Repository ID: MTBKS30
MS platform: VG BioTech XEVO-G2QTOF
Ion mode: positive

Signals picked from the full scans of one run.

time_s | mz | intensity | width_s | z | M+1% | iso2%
305 | 608.152 | 4.3e3 | 3 | - | - | -
305 | 609.150 | 1.7e3 | 3 | - | - | -
307 | 632.217 | 8.9e3 | 3 | - | - | -
307 | 634.220 | 1.1e3 | 1 | - | - | -
307 | 633.220 | 3.0e3 | 3 | - | - | -
310 | 818.283 | 2.9e3 | 3 | 1 | 46 | 17
310 | 481.187 | 1.9e3 | 4 | - | - | -
310 | 648.175 | 1.9e3 | 4 | - | - | -
310 | 564.202 | 1.7e3 | 2 | - | - | -
311 | 589.139 | 1.4e3 | 4 | 1 | 26 | -
311 | 563.196 | 5.9e3 | 4 | - | - | -
311 | 361.092 | 1.0e3 | 4 | - | - | -
311 | 491.171 | 3.1e3 | 4 | 1 | 34 | 11
311 | 608.152 | 1.1e3 | 3 | - | - | -
311 | 723.367 | 9.4e2 | 1 | - | - | -
312 | 723.360 | 1.4e3 | 2 | 1 | 33 | -
314 | 763.265 | 1.0e3 | 2 | - | - | -
315 | 761.258 | 7.0e3 | 3 | - | - | -
315 | 762.261 | 2.5e3 | 3 | - | - | -
315 | 510.183 | 2.2e3 | 4 | - | - | -
315 | 818.289 | 8.4e2 | 1 | - | - | -
316 | 509.180 | 7.7e3 | 4 | - | - | -
316 | 608.149 | 9.9e2 | 2 | - | - | -
316 | 819.283 | 1.1e3 | 2 | 1 | 47 | -
317 | 818.279 | 3.1e3 | 3 | - | - | -
319 | 1138.365 | 1.4e3 | 3 | 1 | 49 | -
319 | 594.160 | 7.8e2 | 1 | - | - | -
319 | 609.164 | 8.2e3 | 4 | - | - | -
319 | 591.153 | 3.0e4 | 4 | 1 | 30 | 11
319 | 493.186 | 4.5e3 | 4 | - | - | -
319 | 611.166 | 8.9e2 | 3 | 1 | 32 | -
319 | 1137.360 | 2.4e3 | 3 | - | - | -
319 | 465.190 | 1.9e3 | 4 | - | - | -
320 | 610.168 | 2.8e3 | 4 | - | - | -
320 | 494.188 | 1.5e3 | 3 | - | - | -
321 | 511.196 | 4.8e3 | 4 | 1 | 29 | 8
321 | 483.201 | 2.1e3 | 4 | - | - | -
321 | 593.165 | 1.6e3 | 1 | - | - | -
323 | 553.243 | 8.2e2 | 3 | - | - | -
325 | 566.211 | 1.4e3 | 3 | - | - | -
325 | 565.210 | 4.2e3 | 4 | - | - | -
326 | 158.961 | 1.1e3 | 7 | - | - | -
326 | 591.148 | 9.6e2 | 1 | - | - | -
327 | 494.293 | 1.6e3 | 2 | - | - | -
327 | 137.132 | 1.3e3 | 3 | - | - | -
327 | 366.023 | 8.7e2 | 3 | - | - | -
328 | 466.263 | 5.7e3 | 3 | 1 | 23 | -
328 | 487.192 | 3.4e3 | 2 | - | - | -
328 | 295.101 | 1.2e3 | 3 | 1 | 23 | -
331 | 499.198 | 8.1e2 | 2 | - | - | -
331 | 545.201 | 8.2e3 | 5 | 1 | 29 | 4
331 | 626.161 | 5.2e3 | 5 | - | - | -
331 | 568.217 | 8.9e2 | 3 | - | - | -
331 | 667.187 | 8.9e2 | 3 | - | - | -
332 | 509.179 | 4.3e3 | 4 | - | - | -
332 | 565.206 | 1.2e3 | 3 | - | - | -
332 | 527.190 | 3.2e4 | 5 | 1 | 32 | -
332 | 625.157 | 1.8e4 | 5 | - | - | -
332 | 1151.338 | 3.6e3 | 4 | 1 | 76 | -
332 | 627.159 | 2.2e3 | 4 | - | - | -
332 | 1169.350 | 1.2e3 | 4 | 1 | 49 | -
332 | 666.184 | 2.1e3 | 4 | - | - | -
332 | 499.192 | 8.7e2 | 3 | - | - | -
332 | 1153.345 | 9.8e2 | 4 | - | - | -
332 | 1249.305 | 2.0e3 | 3 | 1 | 59 | -
333 | 510.183 | 1.2e3 | 4 | - | - | -
333 | 529.196 | 2.1e3 | 4 | - | - | -
334 | 565.214 | 8.9e2 | 2 | - | - | -
334 | 529.206 | 9.7e2 | 1 | - | - | -
335 | 546.211 | 1.0e3 | 1 | - | - | -
335 | 607.147 | 2.2e3 | 4 | 1 | 33 | 15
336 | 509.175 | 1.1e3 | 1 | - | - | -
338 | 625.170 | 7.8e2 | 1 | - | - | -
339 | 588.263 | 1.5e3 | 2 | - | - | -
342 | 509.180 | 4.8e3 | 3 | 1 | 35 | -
342 | 158.961 | 1.2e3 | 14 | - | - | -
342 | 529.206 | 3.3e3 | 3 | - | - | -
343 | 530.207 | 9.4e2 | 3 | - | - | -
343 | 511.194 | 2.2e3 | 3 | - | - | -
343 | 636.319 | 8.8e2 | 4 | - | - | -
345 | 111.020 | 1.4e3 | 14 | - | - | -
345 | 503.211 | 1.2e3 | 4 | - | - | -
346 | 503.203 | 1.0e3 | 1 | 1 | 27 | 11
348 | 597.199 | 1.3e3 | 3 | 1 | 35 | 11
349 | 597.204 | 8.5e2 | 1 | - | - | -
350 | 158.960 | 8.2e2 | 2 | - | - | -
351 | 111.020 | 7.8e2 | 1 | - | - | -
351 | 1137.389 | 7.7e2 | 1 | - | - | -
352 | 1139.372 | 2.0e3 | 1 | 1 | 43 | -
352 | 485.208 | 1.2e3 | 3 | - | - | -
353 | 1120.355 | 1.6e3 | 3 | - | - | -
353 | 483.201 | 2.2e4 | 5 | - | - | -
353 | 611.166 | 5.0e3 | 5 | - | - | -
353 | 529.207 | 4.1e3 | 3 | - | - | -
353 | 650.191 | 2.3e3 | 5 | - | - | -
353 | 1137.362 | 1.0e4 | 4 | 1 | 63 | 27
353 | 609.164 | 4.4e4 | 6 | 1 | 32 | -
353 | 1119.353 | 2.4e3 | 4 | - | - | -
353 | 651.195 | 8.6e2 | 3 | - | - | -
354 | 511.196 | 6.9e3 | 5 | 1 | 33 | -
354 | 530.210 | 1.1e3 | 3 | - | - | -
354 | 612.172 | 7.8e2 | 1 | 1 | 37 | -
354 | 484.205 | 6.5e3 | 5 | - | - | -
354 | 747.138 | 8.9e2 | 4 | - | - | -
354 | 485.200 | 8.5e2 | 1 | - | - | -
355 | 530.216 | 8.0e2 | 1 | - | - | -
355 | 512.197 | 1.5e3 | 2 | - | - | -
356 | 512.203 | 9.3e2 | 2 | - | - | -
359 | 600.297 | 1.5e3 | 3 | 1 | 37 | -
360 | 563.195 | 1.1e3 | 5 | 1 | 38 | 18
361 | 544.219 | 1.3e3 | 3 | - | - | -
361 | 491.169 | 9.6e2 | 3 | 1 | 34 | -
361 | 510.184 | 1.0e3 | 3 | - | - | -
361 | 509.181 | 3.4e3 | 3 | - | - | -
362 | 193.123 | 8.5e2 | 2 | 1 | 10 | -
363 | 211.132 | 1.6e3 | 3 | 1 | 16 | -
363 | 193.121 | 8.3e2 | 1 | - | - | -
365 | 158.961 | 1.2e3 | 29 | - | - | -
374 | 674.229 | 9.7e2 | 3 | - | - | -
378 | 707.364 | 1.8e3 | 3 | - | - | -
379 | 509.182 | 2.1e3 | 1 | 1 | 27 | 7
380 | 544.218 | 1.1e3 | 0 | 1 | 25 | -
380 | 509.179 | 1.7e3 | 2 | - | - | -
381 | 509.187 | 1.1e3 | 1 | 1 | 20 | -
384 | 465.227 | 1.7e3 | 3 | - | - | -
397 | 529.207 | 7.8e2 | 1 | - | - | -
397 | 493.186 | 1.2e4 | 3 | - | - | -
397 | 549.151 | 9.4e2 | 2 | - | - | -
397 | 528.198 | 4.3e3 | 4 | - | - | -
397 | 511.197 | 1.9e3 | 3 | - | - | -
397 | 494.190 | 3.3e3 | 3 | 1 | 22 | 4
397 | 527.192 | 1.2e4 | 3 | - | - | -
397 | 528.225 | 9.4e2 | 0 | - | - | -
398 | 529.197 | 7.6e2 | 1 | - | - | -
410 | 565.211 | 8.7e2 | 4 | - | - | -
410 | 519.207 | 8.1e2 | 3 | - | - | -
418 | 158.154 | 8.1e2 | 3 | - | - | -
421 | 324.217 | 8.6e2 | 2 | - | - | -
435 | 158.961 | 8.3e2 | 9 | - | - | -
446 | 149.023 | 2.6e3 | 4 | - | - | -
446 | 177.055 | 2.6e3 | 4 | - | - | -
462 | 172.169 | 1.3e3 | 3 | 1 | 11 | -
462 | 528.218 | 7.7e2 | 2 | 1 | 19 | -
462 | 511.196 | 2.4e4 | 4 | 1 | 31 | 7
463 | 549.155 | 8.4e2 | 1 | - | - | -
463 | 493.184 | 1.5e3 | 3 | 1 | 23 | -
463 | 325.087 | 1.3e3 | 4 | - | - | -
466 | 512.203 | 1.8e3 | 1 | - | - | -
486 | 183.080 | 1.2e3 | 4 | - | - | -
537 | 184.986 | 7.8e2 | 10 | - | - | -
545 | 184.985 | 8.1e2 | 4 | - | - | -
547 | 520.341 | 1.1e3 | 2 | - | - | -
605 | 149.023 | 1.6e3 | 3 | - | - | -
613 | 139.988 | 1.1e3 | 3 | - | - | -
616 | 283.266 | 1.0e3 | 2 | - | - | -
620 | 283.263 | 9.7e2 | 11 | - | - | -
626 | 283.262 | 8.5e2 | 5 | - | - | -
627 | 90.506 | 7.8e2 | 3 | - | - | -
629 | 111.521 | 7.9e2 | 6 | - | - | -
630 | 283.264 | 8.0e2 | 4 | - | - | -
632 | 283.262 | 8.0e2 | 4 | - | - | -
636 | 283.263 | 9.0e2 | 2 | - | - | -
641 | 90.505 | 8.6e2 | 2 | - | - | -
644 | 112.018 | 2.5e3 | 65 | - | - | -
644 | 111.521 | 9.1e2 | 3 | - | - | -
644 | 111.020 | 6.1e3 | 97 | - | - | -
644 | 184.985 | 1.2e3 | 14 | - | - | -
648 | 267.271 | 1.0e3 | 1 | - | - | -
650 | 280.264 | 8.9e2 | 1 | - | - | -
652 | 280.261 | 7.7e2 | 3 | - | - | -
654 | 377.326 | 1.0e3 | 8 | - | - | -
654 | 249.258 | 1.0e3 | 4 | - | - | -
656 | 267.268 | 7.4e3 | 7 | - | - | -
656 | 110.020 | 9.5e2 | 7 | - | - | -
656 | 352.321 | 1.1e3 | 3 | 1 | 27 | -
656 | 268.272 | 1.7e3 | 6 | - | - | -
657 | 370.331 | 1.1e3 | 3 | - | - | -
657 | 279.232 | 8.0e2 | 2 | - | - | -
657 | 249.257 | 7.7e2 | 1 | - | - | -
658 | 283.263 | 7.1e3 | 8 | - | - | -
658 | 149.023 | 1.1e3 | 12 | - | - | -
659 | 284.266 | 1.4e3 | 7 | - | - | -
661 | 281.248 | 2.2e3 | 11 | - | - | -
662 | 356.353 | 8.4e2 | 2 | 1 | 15 | -
662 | 338.342 | 5.8e3 | 4 | 1 | 29 | -
664 | 256.263 | 6.1e3 | 2 | 1 | 20 | -
664 | 270.279 | 2.7e3 | 3 | - | - | -
664 | 171.149 | 9.8e2 | 11 | 1 | 15 | -
665 | 144.982 | 1.7e3 | 30 | - | - | -
665 | 621.265 | 1.0e3 | 1 | - | - | -
665 | 85.076 | 1.6e3 | 16 | - | - | -
666 | 620.265 | 1.2e3 | 2 | - | - | -
666 | 621.272 | 2.1e3 | 2 | 1 | 42 | 8
666 | 620.257 | 8.6e2 | 1 | - | - | -
666 | 190.957 | 4.4e3 | 109 | - | - | -
666 | 149.931 | 3.7e3 | 109 | - | - | -
666 | 147.931 | 4.0e3 | 109 | - | - | -
667 | 282.279 | 1.5e4 | 2 | 1 | 20 | 4
667 | 283.280 | 2.9e3 | 1 | 1 | 18 | -
667 | 338.339 | 9.8e2 | 2 | - | - | -
